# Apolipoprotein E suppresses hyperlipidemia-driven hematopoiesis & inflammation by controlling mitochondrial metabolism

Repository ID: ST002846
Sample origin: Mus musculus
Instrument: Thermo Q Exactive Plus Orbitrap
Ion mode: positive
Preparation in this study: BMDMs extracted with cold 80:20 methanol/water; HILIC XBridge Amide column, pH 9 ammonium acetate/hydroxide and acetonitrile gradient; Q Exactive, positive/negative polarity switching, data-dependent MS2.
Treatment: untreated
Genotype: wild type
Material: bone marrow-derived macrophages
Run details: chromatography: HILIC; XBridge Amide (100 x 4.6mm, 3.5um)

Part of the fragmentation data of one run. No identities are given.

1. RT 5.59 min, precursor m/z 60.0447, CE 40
53.9219 999

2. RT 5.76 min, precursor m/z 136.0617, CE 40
136.0618 999
54.0076 22

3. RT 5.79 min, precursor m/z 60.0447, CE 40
54.0171 999
55.2283 865
50.1496 817

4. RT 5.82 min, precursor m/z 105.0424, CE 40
64.0160 999
66.7041 296
63.6271 289
88.0936 286
62.2244 239

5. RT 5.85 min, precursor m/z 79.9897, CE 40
77.2667 999
69.7897 835
50.7723 807
62.0381 783
52.8280 724

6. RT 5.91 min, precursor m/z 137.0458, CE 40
137.0459 999
53.9311 134

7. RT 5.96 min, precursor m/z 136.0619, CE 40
136.0619 999
136.0861 70
136.1127 44

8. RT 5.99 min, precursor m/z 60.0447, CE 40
55.8760 999

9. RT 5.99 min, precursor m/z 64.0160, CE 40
62.9469 999

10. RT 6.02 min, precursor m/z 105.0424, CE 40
64.0160 999
70.6620 238
63.2302 204

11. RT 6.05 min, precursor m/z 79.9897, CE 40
60.3929 999
52.6233 862
53.4845 852
58.1364 816
60.8275 781

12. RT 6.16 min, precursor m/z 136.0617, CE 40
136.0619 999
136.0859 42
136.1120 28
136.0967 21

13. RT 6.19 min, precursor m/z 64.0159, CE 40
59.9420 999

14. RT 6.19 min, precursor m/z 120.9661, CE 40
65.5404 999
73.5178 962
106.7229 948
78.9448 931
78.3487 885
54.5332 648

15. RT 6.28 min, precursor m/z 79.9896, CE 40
51.7967 999
61.9107 929
58.7662 806

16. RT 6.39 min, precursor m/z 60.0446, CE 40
54.0140 999

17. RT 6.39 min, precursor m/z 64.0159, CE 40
61.8172 999
60.7310 914

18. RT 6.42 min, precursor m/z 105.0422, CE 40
64.0160 999
76.4157 254
72.4295 243
56.6988 231
57.4084 229
77.3279 225
70.1215 223
69.6141 213

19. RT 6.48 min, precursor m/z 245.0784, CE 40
102.9683 999
120.9784 388
189.5202 339
80.1557 328
78.0100 317
55.3220 274
53.5030 272

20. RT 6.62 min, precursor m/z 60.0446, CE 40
60.0446 999
57.2824 213
52.8635 203
54.4546 179

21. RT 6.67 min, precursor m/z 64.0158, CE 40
60.1950 999
52.3739 923

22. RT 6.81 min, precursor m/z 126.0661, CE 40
126.0662 999
108.0443 822
90.0297 86

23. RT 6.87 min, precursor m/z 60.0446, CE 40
54.2646 999
55.7338 927

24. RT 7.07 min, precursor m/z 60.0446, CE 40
51.1508 999
53.3610 982

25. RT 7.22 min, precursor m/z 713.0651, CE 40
179.0406 999
177.0436 829
88.0636 261
71.0371 229
181.0376 215
90.0606 83
73.0341 55

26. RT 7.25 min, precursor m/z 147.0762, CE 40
123.9644 999
64.9274 266
105.9538 41

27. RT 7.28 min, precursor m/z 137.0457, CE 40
137.0457 999
78.9857 129
86.9938 107

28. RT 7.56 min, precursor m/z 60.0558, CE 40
60.0559 999
60.0811 245
60.0447 176

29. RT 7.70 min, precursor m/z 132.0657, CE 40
86.0964 999
69.0700 54

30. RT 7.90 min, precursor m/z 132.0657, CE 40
86.0964 999
69.0700 107

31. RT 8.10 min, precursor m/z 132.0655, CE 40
86.0965 999
69.0700 86

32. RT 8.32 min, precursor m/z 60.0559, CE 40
60.0559 999
56.3318 10

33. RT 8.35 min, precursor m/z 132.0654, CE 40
86.0965 999
69.0701 79

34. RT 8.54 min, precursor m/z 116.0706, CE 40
70.0652 999
116.0706 277

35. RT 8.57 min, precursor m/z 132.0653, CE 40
86.0965 999
69.0700 74

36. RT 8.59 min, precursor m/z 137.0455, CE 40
75.2800 999
118.6426 932
104.2863 837
60.1958 831
116.5528 818
56.8346 783
59.8997 719

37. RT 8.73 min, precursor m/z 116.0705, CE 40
70.0652 999
116.0706 282

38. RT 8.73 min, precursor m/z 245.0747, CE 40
80.9479 999
104.9924 356

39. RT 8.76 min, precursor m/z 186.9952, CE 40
104.9924 999
184.4326 58
89.8401 51
127.6128 48
159.8244 47
95.6755 41
65.8531 41
81.5248 40

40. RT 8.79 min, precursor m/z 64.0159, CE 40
57.1238 999
51.3136 892
52.9729 807

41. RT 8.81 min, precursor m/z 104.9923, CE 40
64.0158 999
72.8434 500
98.6630 497
51.8788 415

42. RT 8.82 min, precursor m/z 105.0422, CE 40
64.0160 999
99.2023 112
95.2402 102
71.8395 89
76.8427 84
50.0197 84

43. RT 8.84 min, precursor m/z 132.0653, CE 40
86.0965 999
69.0700 72

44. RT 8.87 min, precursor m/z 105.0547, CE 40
64.0159 999
59.7514 472
58.3802 470

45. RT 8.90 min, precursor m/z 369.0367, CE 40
80.9479 999
104.9924 867
105.9958 197
227.0505 69
186.9948 43

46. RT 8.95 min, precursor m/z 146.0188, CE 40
104.9924 999
91.8531 75
75.1988 75
133.7558 72
93.6373 66
74.9169 63

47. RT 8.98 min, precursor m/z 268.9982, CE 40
104.9924 999

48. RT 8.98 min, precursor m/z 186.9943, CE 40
104.9923 999

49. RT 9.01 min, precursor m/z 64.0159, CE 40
51.3698 999

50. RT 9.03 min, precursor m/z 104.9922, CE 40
64.0159 999
85.4444 523
63.2064 423
60.1258 418
54.3671 401

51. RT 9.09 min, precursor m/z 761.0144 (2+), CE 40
186.9953 999
104.9923 566
268.9987 315

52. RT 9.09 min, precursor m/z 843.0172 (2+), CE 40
186.9954 999
268.9987 550

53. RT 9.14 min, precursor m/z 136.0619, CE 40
136.0620 999
86.5204 87

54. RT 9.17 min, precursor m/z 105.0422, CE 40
64.0161 999
64.5072 541
84.2863 539
50.9298 483
50.6787 474
66.5979 462
53.3805 454
58.1271 435

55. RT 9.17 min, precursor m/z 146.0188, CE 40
104.9923 999
99.4865 84
119.3614 73
82.5756 73
138.5024 73
84.3767 73
81.8749 72
62.9724 63

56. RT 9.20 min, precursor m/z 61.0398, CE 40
61.0397 999
54.9291 346

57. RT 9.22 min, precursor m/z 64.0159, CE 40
53.3549 999

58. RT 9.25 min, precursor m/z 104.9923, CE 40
64.0160 999
93.2738 678
101.4002 630
53.5335 591
50.8349 539

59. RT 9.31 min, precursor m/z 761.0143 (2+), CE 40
186.9954 999
104.9923 590
268.9987 340

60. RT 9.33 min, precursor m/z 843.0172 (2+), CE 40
186.9955 999
268.9988 528
